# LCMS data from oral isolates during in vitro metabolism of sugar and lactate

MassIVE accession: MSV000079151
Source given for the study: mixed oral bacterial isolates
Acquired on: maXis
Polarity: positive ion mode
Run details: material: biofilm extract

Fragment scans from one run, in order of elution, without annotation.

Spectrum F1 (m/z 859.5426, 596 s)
m/z  relative abundance
859.5402  100
327.2200  17
359.2538  13
329.2083  11
392.8841  11
243.9372  10
459.3365  10
270.9849  10
447.1387  10
301.1374  9
226.9534  9
466.1520  9
184.0724  9
837.3628  9
551.8717  8
415.1230  8
347.1805  8
422.8793  8
442.2494  8
616.1698  8
781.5087  8
768.9690  8

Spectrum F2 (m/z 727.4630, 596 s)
m/z  relative abundance
727.4570  100
506.3734  11
478.2739  10
236.1457  9
349.0037  9
649.4407  9
668.5872  9
421.8854  9
432.2495  9
650.8804  9
182.1362  9
588.5404  8
502.2349  8
417.2545  8
135.0026  8
435.4704  8
184.0698  8
504.8161  8
719.3493  8
547.9188  8
615.3648  8
724.3434  7

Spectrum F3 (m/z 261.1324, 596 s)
m/z  relative abundance
237.1345  100
186.9811  88
246.0898  88
96.9403  87
249.1086  87
219.1088  80
134.9379  77
166.9787  76
241.1941  76
242.1160  72
197.9746  68
226.9730  66
222.1862  65
259.1942  62
152.0080  61
123.1179  59
239.8669  57
179.1857  55
174.9934  46
205.0427  46
229.8846  45
259.2423  43

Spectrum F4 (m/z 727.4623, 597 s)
m/z  relative abundance
727.4584  100
589.5489  10
412.9161  7
184.0711  7
204.1347  6
590.5701  6
191.1378  6
168.0657  5
270.1011  5
397.9616  5
462.3443  5
427.2822  5
650.4490  5
576.0449  5
431.2488  5
546.4246  5
429.1848  5
511.3432  5
690.4378  5
371.1577  5
599.8340  5
216.0910  5

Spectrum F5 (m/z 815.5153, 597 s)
m/z  relative abundance
815.5101  100
184.0733  37
124.9985  12
813.6865  11
163.1205  8
615.1823  7
716.4540  7
186.0760  7
490.3267  6
591.5717  6
567.9628  5
329.2012  5
616.1601  5
617.1880  5
722.4113  5
813.2973  5
185.0773  5
226.9480  5
612.8547  5
743.1412  5
714.3354  5
343.2352  5

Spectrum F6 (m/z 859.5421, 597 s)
m/z  relative abundance
859.5359  100
161.1061  11
365.1321  10
562.2950  9
450.3850  8
716.8216  8
707.0139  8
717.3066  8
576.3029  7
299.1514  7
712.9584  7
747.1667  7
135.0058  7
808.8440  7
325.8192  7
617.1831  7
751.2087  7
769.9960  7
857.3843  7
647.7009  7
699.6932  7
678.4315  7

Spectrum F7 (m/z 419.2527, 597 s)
m/z  relative abundance
419.2498  100
230.0477  18
189.0469  17
385.2764  16
347.1621  15
318.1593  15
265.1006  14
335.8897  14
363.3167  14
105.0692  13
375.1830  13
389.7504  13
124.9487  12
183.0398  12
279.1939  12
350.8913  12
401.2756  12
332.0817  11
175.1145  11
209.0950  11
305.9222  11
325.2088  11

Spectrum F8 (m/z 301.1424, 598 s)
m/z  relative abundance
301.1402  100
285.2223  20
171.1214  13
299.1930  13
159.1142  10
240.0951  10
161.0935  10
245.2009  9
214.9311  9
259.1751  8
262.1730  8
175.1093  8
167.0893  8
137.1325  8
141.0747  8
241.1107  8
155.0907  7
199.1469  7
226.1702  7
203.1038  7
255.2123  7
195.1816  7

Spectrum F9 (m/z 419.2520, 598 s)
m/z  relative abundance
419.2511  100
238.1255  15
380.2498  15
173.1266  14
377.0047  14
150.1295  14
153.1216  14
417.7467  14
274.1359  13
267.1980  13
329.1832  13
399.2490  13
373.9504  12
230.1111  11
383.2946  11
233.1187  11
126.8916  11
262.1053  11
367.9976  10
146.0968  10
395.2151  10
165.0913  10

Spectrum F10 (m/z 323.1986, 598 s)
m/z  relative abundance
323.1966  100
303.2288  31
321.2434  24
305.2334  17
281.1627  16
145.0163  16
167.1048  15
321.3408  15
291.1714  15
307.1732  15
303.1889  14
135.0027  14
229.9843  14
137.1291  14
255.1316  14
285.1960  14
294.2767  14
276.2412  14
181.9913  13
173.1266  13
214.1674  13
280.0459  13

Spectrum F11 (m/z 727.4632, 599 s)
m/z  relative abundance
727.4604  100
448.4486  3
588.1400  3
97.0991  3
413.2600  3
357.2463  3
407.3261  3
463.2649  2
326.9951  2
432.3117  2
399.2371  2
341.1222  2
617.3612  2
545.1694  2
589.5937  2
632.7355  2
337.2741  2
705.9772  2
360.2543  2
500.7955  2
668.5103  2
709.4398  2

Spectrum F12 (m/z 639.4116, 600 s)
m/z  relative abundance
639.4072  100
341.2066  9
327.2267  8
325.2102  7
632.1649  6
409.2202  6
617.6728  5
628.3927  5
169.0838  5
328.2450  5
175.0935  5
163.1104  4
288.8566  4
310.9939  4
326.2083  4
553.2960  4
623.4932  4
337.0982  4
342.2099  4
356.3328  4
567.2849  4
338.1111  4

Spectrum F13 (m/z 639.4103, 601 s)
m/z  relative abundance
639.4069  100
327.2288  25
328.2286  6
337.1062  5
553.2922  4
341.2023  3
432.1833  3
387.2046  3
490.3002  3
525.1704  3
490.7366  3
216.1026  3
636.3950  2
184.0725  2
127.0373  2
343.2147  2
375.1969  2
197.1159  2
230.9934  2
544.8812  2
142.0621  2
598.1730  2

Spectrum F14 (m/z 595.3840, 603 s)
m/z  relative abundance
595.3793  100
327.2287  17
199.1010  5
509.2806  4
331.1720  4
142.0550  3
328.2272  3
326.7035  2
193.9961  2
184.1076  2
395.1279  2
156.0736  2
414.4947  2
526.2746  2
183.0936  2
511.2936  2
215.0930  2
347.1666  2
388.7177  2
523.2839  2
549.2614  2
289.2117  2

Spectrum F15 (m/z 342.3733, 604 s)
m/z  relative abundance
342.3716  100
164.0827  5
340.2404  4
184.0784  4
271.1782  4
322.7335  4
333.2214  4
245.1852  4
163.0798  4
326.2540  4
174.1806  4
340.1959  4
212.2458  4
340.0642  4
339.4113  3
98.0919  3
156.1778  3
255.2173  3
223.0949  3
303.3482  3
293.0829  3
322.3368  3

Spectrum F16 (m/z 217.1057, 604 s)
m/z  relative abundance
217.1036  100
207.0940  16
149.0122  14
160.9924  13
132.0727  13
197.1214  12
177.0105  11
178.0394  10
184.0050  9
123.1134  9
147.0051  9
211.1490  9
192.0054  8
177.1191  8
176.9655  7
203.1520  5

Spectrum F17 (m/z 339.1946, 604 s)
m/z  relative abundance
339.1917  100
337.2705  20
337.2463  18
174.1848  18
230.2477  18
337.1033  17
324.3623  14
109.0994  13
253.2024  12
319.2321  11
299.1972  11
296.0546  11
299.1066  11
240.2677  10
299.1630  10
270.9783  10
321.1873  10
145.0954  10
212.2464  10
148.9976  9
227.0779  9
219.1324  9

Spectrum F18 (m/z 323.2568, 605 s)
m/z  relative abundance
323.2538  100
303.2284  26
147.1160  26
307.2553  25
275.2341  22
301.6728  21
191.0221  19
285.1779  19
281.9473  19
161.1312  18
83.9113  17
240.1504  17
283.2497  17
299.0962  16
236.1578  16
175.1065  16
207.1684  15
287.1474  15
277.1060  14
233.1853  14
247.1617  14
253.8805  13

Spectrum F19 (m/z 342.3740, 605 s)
m/z  relative abundance
342.3727  100
174.1842  10
299.1945  10
105.0274  7
306.2423  6
131.0842  6
253.2023  6
321.2121  5
245.1945  5
170.1905  5
178.9992  5
181.0580  5
221.9756  5
280.1490  5
212.2379  5
230.2599  5
187.0736  4
213.2304  4
279.1006  4
303.9307  4
327.2179  4
135.0095  4

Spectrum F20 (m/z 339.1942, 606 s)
m/z  relative abundance
339.1911  100
337.2345  13
231.1687  9
267.1718  8
205.1595  8
327.6753  8
124.1091  8
319.2285  8
174.1917  8
221.1609  8
283.2152  8
205.0512  7
150.1293  7
273.2270  7
305.1219  7
109.0598  7
228.1828  7
227.0598  7
159.1140  7
299.1947  7
264.1551  6
276.2685  6

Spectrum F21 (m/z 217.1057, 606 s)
m/z  relative abundance
217.1039  100
175.0697  13
155.0850  12
152.9492  10
215.1206  10
179.0898  10
177.0846  10
184.9916  9
201.8577  8
160.9166  8
146.9929  8
197.0208  7

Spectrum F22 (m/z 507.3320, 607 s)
m/z  relative abundance
507.3297  100
504.2996  6
421.2213  6
127.0362  6
381.1789  5
155.0724  5
183.0990  5
505.1864  4
392.7735  4
505.3085  4
171.0622  4
422.2255  4
486.4472  3
259.1279  3
200.0988  3
206.9021  3
446.8187  3
175.0855  3
327.2321  3
475.5617  3
393.2706  3
328.2455  3

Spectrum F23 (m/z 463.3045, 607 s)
m/z  relative abundance
463.3012  100
215.0867  11
229.1007  10
386.1851  9
337.1649  9
225.0909  8
377.1911  8
437.3369  8
127.0372  8
200.0999  7
202.8911  7
218.9556  7
179.0685  7
218.0713  7
305.2471  7
266.9051  6
164.0470  6
171.0536  6
187.1090  6
252.1426  6
255.0297  6
392.8918  6

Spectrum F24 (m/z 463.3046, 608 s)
m/z  relative abundance
463.3017  100
337.1656  7
127.0373  6
451.8051  5
246.1647  5
377.1937  5
196.1279  5
401.9774  5
331.1973  5
111.0432  4
273.0725  4
133.1016  4
362.0203  4
392.8761  4
147.1160  4
171.0605  4
199.0878  4
419.8032  4
279.1207  4
317.9675  4
265.1912  4
314.1358  4

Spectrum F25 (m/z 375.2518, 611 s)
m/z  relative abundance
375.2487  100
322.2011  14
331.1865  14
127.8821  14
352.0554  12
272.1591  12
300.9302  12
295.1718  11
322.0296  11
342.0968  11
151.1211  11
231.0418  11
312.0547  11
326.3327  11
346.1098  11
198.9727  10
169.1019  10
183.0156  10
249.1055  10
303.1854  10
312.9131  10
353.8875  10

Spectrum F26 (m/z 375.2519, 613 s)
m/z  relative abundance
375.2491  100
373.2274  10
337.0823  8
171.0407  7
185.0053  7
334.0503  7
373.1388  7
111.0433  7
333.6903  6
300.1092  6
173.9052  6
187.0302  6
199.1300  5
263.9386  5
271.9162  5
252.9366  5
280.9725  5
373.7157  5
241.1973  5
317.1271  5
136.9288  5
188.9703  5

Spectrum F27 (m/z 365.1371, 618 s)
m/z  relative abundance
325.2106  100
365.1349  81
327.2313  53
326.2139  22
327.1893  17
331.2647  17
280.1790  16
323.2156  15
349.3011  15
285.9482  14
325.3918  14
239.2446  14
135.0026  14
209.1515  13
343.7183  13
348.2493  13
323.1866  13
341.2087  13
247.2352  13
264.2716  13
299.8919  13
303.2720  13

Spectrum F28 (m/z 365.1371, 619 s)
m/z  relative abundance
327.2281  100
325.2129  70
323.1961  15
127.1114  14
265.2724  14
151.1015  13
325.1119  13
135.1152  13
191.1047  13
147.1137  12
341.1926  12
326.2189  12
140.1472  12
264.2727  11
334.2650  11
289.2152  11
322.1940  11
311.2185  11
94.0407  11
184.0725  11
239.1001  11
332.7167  10

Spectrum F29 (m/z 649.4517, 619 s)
m/z  relative abundance
649.4453  100
345.2444  34
327.2252  33
328.2275  20
344.2282  20
343.2230  18
329.2382  15
347.2585  14
341.2045  14
495.7400  12
644.1503  12
346.2451  12
647.4598  11
592.1818  10
528.9536  10
418.9434  10
553.9122  10
382.1227  10
350.1796  9
341.2324  9
438.2242  9
212.8878  9

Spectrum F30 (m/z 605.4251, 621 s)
m/z  relative abundance
605.4208  100
327.2295  35
501.3658  13
290.0044  11
603.3314  11
315.2233  11
194.9981  11
269.1274  10
303.2409  10
310.2118  10
532.3232  10
484.9082  10
603.1982  10
321.1785  10
325.2097  10
522.6697  9
334.2104  9
301.2184  9
404.1712  9
350.1834  9
489.2961  9
486.2721  8

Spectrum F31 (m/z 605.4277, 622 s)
m/z  relative abundance
605.4202  100
327.2281  29
602.1947  23
413.2681  15
309.3326  12
121.0969  11
296.8977  11
343.2242  11
399.0025  11
566.1194  10
195.0342  10
267.0972  10
301.2123  10
562.1394  10
299.0999  10
517.1788  10
381.0964  10
587.4259  10
305.1986  9
316.2347  9
603.3895  9
603.2120  9

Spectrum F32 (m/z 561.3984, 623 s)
m/z  relative abundance
561.3961  100
492.1794  15
488.0467  14
372.6546  13
403.9832  12
422.1350  12
542.7325  12
149.0585  11
542.7650  11
526.3342  11
112.0522  11
384.0158  11
504.1458  11
275.2541  10
409.2040  10
199.1497  10
282.8806  10
136.9265  10
505.2725  10
180.9511  10
220.9362  10
469.1174  10

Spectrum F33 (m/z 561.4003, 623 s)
m/z  relative abundance
561.3971  100
254.1408  12
442.8316  12
354.8205  11
496.8707  11
369.2739  11
401.2558  11
172.1069  9
277.2421  9
302.9291  9
460.2841  9
485.1318  9
499.8875  9
332.2668  8
174.0522  8
134.9994  8
169.1019  8
251.0726  8
497.2967  8
516.3464  8
523.2990  8
305.9014  8

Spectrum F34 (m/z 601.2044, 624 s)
m/z  relative abundance
601.2003  100
233.0779  19
234.0841  12
591.0057  11
544.1662  11
493.2397  10
587.3633  9
559.1942  9
377.9908  9
381.0817  9
585.4789  8
358.6508  8
296.2123  8
168.9364  8
526.4302  8
295.2677  8
296.2500  7
422.9614  7
546.2015  7
598.2901  7
295.0865  7
538.9236  7

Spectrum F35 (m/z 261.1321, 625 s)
m/z  relative abundance
261.1308  100
195.0899  13
217.1162  11
234.1408  10
151.0453  9
237.0305  9
194.9537  8
227.1231  8
203.1351  8
145.1027  8
157.1022  7
190.0224  7
161.1238  7
163.1130  7
187.1091  7
230.8604  6
245.1418  6
121.0684  6
217.0722  6
219.1089  5
246.2023  5
220.1087  5

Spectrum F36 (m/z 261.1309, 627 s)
m/z  relative abundance
261.1297  100
239.2509  13
228.1439  12
162.9706  12
247.0962  11
201.0471  10
158.1266  10
259.1014  10
165.0171  10
240.1167  9
259.2776  9
95.0877  9
219.0647  9
191.0305  9
219.1118  8
259.1620  8
135.1206  8
256.9627  7
240.9995  7
149.1338  7
233.1855  7
171.1292  6

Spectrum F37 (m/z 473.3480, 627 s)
m/z  relative abundance
473.3436  100
456.3940  11
367.1733  10
448.7942  9
323.2021  8
107.0491  8
426.1968  8
452.3173  8
471.2911  8
285.9853  8
406.0418  8
471.3497  8
189.1646  8
274.9339  8
405.1840  8
445.3058  8
337.2809  7
200.9540  7
109.1036  7
166.9427  7
215.1879  7
425.9668  7

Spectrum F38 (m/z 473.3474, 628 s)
m/z  relative abundance
473.3420  100
453.3209  14
215.1821  13
109.1015  12
243.2104  12
265.2010  11
321.7261  11
405.2000  11
348.2605  11
470.7610  11
110.0598  11
328.2197  11
339.1511  11
347.2622  11
419.2963  11
292.9603  10
158.1516  10
173.0851  10
180.1755  10
180.9537  10
207.1026  10
442.9529  10

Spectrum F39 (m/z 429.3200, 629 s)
m/z  relative abundance
429.3156  100
407.2228  16
191.1103  12
417.3158  12
405.1982  11
169.1020  11
425.8068  10
378.1263  10
220.8919  10
264.0907  10
401.0645  10
382.4614  10
253.1583  10
311.2924  10
159.1243  9
143.0602  9
267.2762  9
295.1925  9
144.9277  9
196.9707  9
427.3029  9
176.0376  9

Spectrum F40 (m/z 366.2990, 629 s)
m/z  relative abundance
327.2294  100
366.2964  43
325.2124  22
328.2345  17
326.2181  16
352.7430  12
194.9426  11
204.9289  11
259.2393  11
221.1552  10
323.0949  9
341.2509  9
279.1375  9
345.1886  9
347.1585  9
347.2549  9
273.2635  9
307.1999  9
345.2441  9
189.1099  8
343.2280  8
277.9385  8

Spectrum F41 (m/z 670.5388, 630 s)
m/z  relative abundance
327.2320  100
365.1357  45
328.2313  33
366.1373  19
329.2302  16
239.0602  15
384.1251  15
420.9828  14
345.2848  14
646.3547  14
370.2804  13
325.2054  13
367.1926  13
369.1783  13
589.8886  13
172.0756  13
289.0867  13
367.2990  13
333.1998  12
488.0644  12
140.0648  12
399.2650  12

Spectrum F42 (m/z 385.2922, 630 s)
m/z  relative abundance
385.2918  100
327.2268  39
364.2570  15
325.2108  14
345.2348  11
326.2068  9
346.2402  9
351.0257  9
273.8955  7
347.1548  7
360.2053  7
343.7407  7
306.1138  7
315.2446  6
180.9645  6
334.8949  6
309.2032  6
328.2596  6
373.2620  6
339.2356  6
360.0354  6
255.0935  6

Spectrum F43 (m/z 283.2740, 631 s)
m/z  relative abundance
240.2684  100
121.0991  17
109.1036  17
238.1256  16
191.0691  14
211.1434  14
142.0764  14
173.0946  14
213.1609  13
241.2762  12
243.2168  12
149.0998  12
255.1221  12
236.1520  11
128.0556  11
192.9443  11
194.1237  11
225.1001  11
153.0675  11
175.1120  11
159.1192  11
165.1272  11

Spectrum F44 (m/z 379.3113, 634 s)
m/z  relative abundance
379.3090  100
341.2057  11
134.1000  10
337.1822  10
240.1599  10
375.2794  9
339.2049  9
377.2752  9
140.9636  9
201.0443  8
101.9511  7
328.1873  7
161.0631  7
331.0852  7
307.2953  7
332.9346  6
337.2224  6
377.3332  6
283.1786  6
295.1924  6
319.2251  6
321.1767  6

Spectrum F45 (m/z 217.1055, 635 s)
m/z  relative abundance
217.1055  100
115.0530  15
198.9615  13
175.9900  12
97.9895  11
142.9887  11
133.9318  11
171.0484  10
125.9875  10
175.1145  10
139.9635  9
161.1035  9
197.0851  7

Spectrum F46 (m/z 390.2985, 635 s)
m/z  relative abundance
390.2967  100
346.9841  9
288.9850  8
348.2073  7
337.9866  7
355.6605  7
324.1939  7
336.3275  7
282.9106  7
192.0937  7
184.0698  6
232.9637  6
291.9359  6
194.0016  6
186.9022  6
302.1917  6
328.2350  6
358.0051  6
122.1020  6
111.9658  5
176.9391  5
295.9519  5

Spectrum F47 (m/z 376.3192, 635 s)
m/z  relative abundance
376.3171  100
182.0846  17
327.7151  15
224.0233  14
283.1216  13
334.1740  13
362.1908  13
201.1713  12
111.1125  12
216.1114  12
297.2166  12
312.9835  11
361.2219  11
224.9656  11
317.1377  11
297.2886  10
338.2025  10
238.1746  10
353.8837  10
316.2169  10
315.2303  10
333.2469  10

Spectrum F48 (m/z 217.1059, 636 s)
m/z  relative abundance
217.1053  100
94.9984  14
131.0296  11
199.0654  9
194.1264  9
146.0847  8
133.9272  7
161.1288  7
113.9626  7
192.9995  7
206.1528  7
215.2054  7
168.0940  5

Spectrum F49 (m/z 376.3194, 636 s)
m/z  relative abundance
376.3174  100
180.0820  19
165.9900  15
326.2288  14
316.1708  14
283.1550  13
168.9570  12
327.2289  12
317.2192  11
337.2296  11
201.0781  11
264.8964  11
325.2518  11
237.8369  10
332.9381  10
357.2461  10
373.2348  10
309.2100  9
310.2116  9
337.7524  9
149.0268  9
207.1169  9

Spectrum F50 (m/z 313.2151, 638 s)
m/z  relative abundance
313.2125  100
311.2541  13
115.0338  10
223.2109  10
238.2299  9
195.0842  9
135.1229  8
219.1147  8
221.1877  8
106.0732  8
231.9047  7
166.0618  7
163.1510  7
219.9109  6
311.2205  6
119.0828  6
255.1284  6
169.1692  6
245.2289  5
297.1803  5
311.1834  5
268.2204  5

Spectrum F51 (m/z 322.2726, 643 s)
m/z  relative abundance
322.2715  100
152.1185  12
225.1209  10
147.1161  10
303.7112  10
201.1346  10
157.1047  9
217.1484  9
111.1230  8
119.0861  8
305.2717  8
121.1008  8
299.1171  8
155.1080  7
246.1773  7
201.1629  7
259.2360  7
161.1355  7
273.2174  7
303.2341  7
201.8861  7
280.1758  7

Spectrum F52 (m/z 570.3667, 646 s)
m/z  relative abundance
570.3610  100
420.8317  16
303.2237  12
199.1189  12
218.1115  12
370.1732  11
374.9364  11
477.0302  11
263.1278  11
408.8097  10
291.2258  10
177.1139  10
263.1665  10
311.8826  10
441.7393  10
460.8565  10
431.8526  9
434.9974  9
553.3832  9
555.4122  9
568.2762  9
353.0084  9

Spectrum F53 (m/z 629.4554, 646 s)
m/z  relative abundance
327.2281  100
325.2117  27
329.2427  15
324.2078  12
328.2303  10
493.7968  8
323.1900  8
330.2500  8
480.5706  8
366.1255  7
481.1467  7
526.2339  6
557.1752  6
322.2504  6
622.1623  6
343.2206  6
586.4329  6
316.2347  6
333.9741  6
452.9441  6
574.7514  6
584.1957  6

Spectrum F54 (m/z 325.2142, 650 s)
m/z  relative abundance
325.2124  100
323.1891  57
137.0173  35
191.0607  32
286.3018  30
186.0679  29
203.1436  28
135.1160  26
294.9258  26
305.1848  25
268.1358  24
288.2312  24
181.1519  23
268.1618  23
279.1707  23
322.6693  23
259.8772  22
285.2707  20
313.1033  20
301.9185  19
147.1185  19
159.1167  19

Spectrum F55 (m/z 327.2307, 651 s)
m/z  relative abundance
327.2282  100
325.2163  16
286.3069  9
293.0831  7
287.1476  7
271.2439  7
200.1649  6
231.0903  6
304.0420  6
298.7214  6
314.1783  6
285.2487  5
287.3028  5
294.7173  5
313.6952  5
127.1092  5
285.7195  5
142.8960  5
209.0865  5
165.1629  5
317.1414  5
149.1289  5

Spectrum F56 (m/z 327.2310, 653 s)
m/z  relative abundance
327.2298  100
325.2141  17
263.1020  8
274.8746  7
291.2700  7
271.2079  7
231.2174  6
245.1823  6
303.1578  6
279.0012  6
273.1582  6
227.1831  5
286.1604  5
257.1925  5
296.0342  5
313.1245  5
317.1450  5
325.2795  5
269.2156  5
278.1674  5
237.1286  5
313.8997  4

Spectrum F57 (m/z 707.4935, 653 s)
m/z  relative abundance
707.4897  100
184.0693  55
365.1376  16
703.5345  15
339.2392  14
568.4707  12
175.0251  11
705.4804  11
183.1126  11
641.2495  11
392.8094  10
403.2636  10
642.2628  10
104.1066  10
563.5263  10
499.9053  9
109.0994  9
376.3096  9
705.3959  9
225.0911  8
411.2276  8
676.0908  8

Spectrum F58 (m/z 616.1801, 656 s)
m/z  relative abundance
616.1746  100
557.1622  85
558.1611  22
559.1600  21
614.1788  21
226.9071  17
597.1417  15
498.1450  15
555.1603  15
499.1434  14
329.2366  14
405.1720  13
558.0228  13
279.1806  13
282.1681  13
312.2516  12
135.1160  12
529.8511  12
328.2350  12
496.6843  11
430.7406  11
185.0919  11

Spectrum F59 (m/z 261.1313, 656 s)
m/z  relative abundance
261.1305  100
238.0211  12
236.9814  11
208.0546  11
148.9564  10
243.0243  10
222.1863  9
193.0437  9
131.0000  8
259.0085  7
177.9491  7
178.8769  7
156.9875  7
259.1302  7
217.1572  6
221.1522  5
235.9042  5

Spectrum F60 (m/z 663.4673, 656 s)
m/z  relative abundance
663.4631  100
659.9838  23
365.2386  13
468.8113  12
661.4333  12
342.2184  11
359.2577  11
503.1319  11
638.4703  11
567.9107  11
268.2791  11
616.1700  11
328.2414  11
570.4366  11
660.4098  10
184.0725  10
359.2275  10
436.2516  10
607.1627  10
329.2481  9
374.2968  9
90.9743  9

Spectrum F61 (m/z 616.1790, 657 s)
m/z  relative abundance
616.1744  100
557.1607  98
558.1671  46
498.1484  27
315.2283  14
559.1603  12
614.1779  12
313.1316  11
287.8394  10
524.1177  10
556.1606  9
399.1895  9
512.1809  9
443.3470  9
561.4509  9
310.1383  8
312.2553  8
425.2854  8
526.2476  8
281.1495  8
461.8868  8
613.4637  8

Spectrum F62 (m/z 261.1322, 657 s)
m/z  relative abundance
261.1306  100
239.1340  14
184.9729  12
134.9426  12
203.1380  10
259.0919  9
170.1050  9
247.1244  9
97.9935  8
259.1592  8
259.2393  8
134.9958  8
236.9478  7
222.1807  6

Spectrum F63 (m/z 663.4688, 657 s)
m/z  relative abundance
663.4617  100
661.3209  19
310.1558  16
660.4053  15
134.9958  15
112.0839  15
619.1677  15
344.2206  14
519.8936  14
628.1684  14
315.1386  14
457.9048  13
615.6418  13
170.1024  13
311.2362  13
365.1385  12
455.3107  12
640.9975  12
353.2515  12
659.9755  12
304.9172  11
599.3762  11
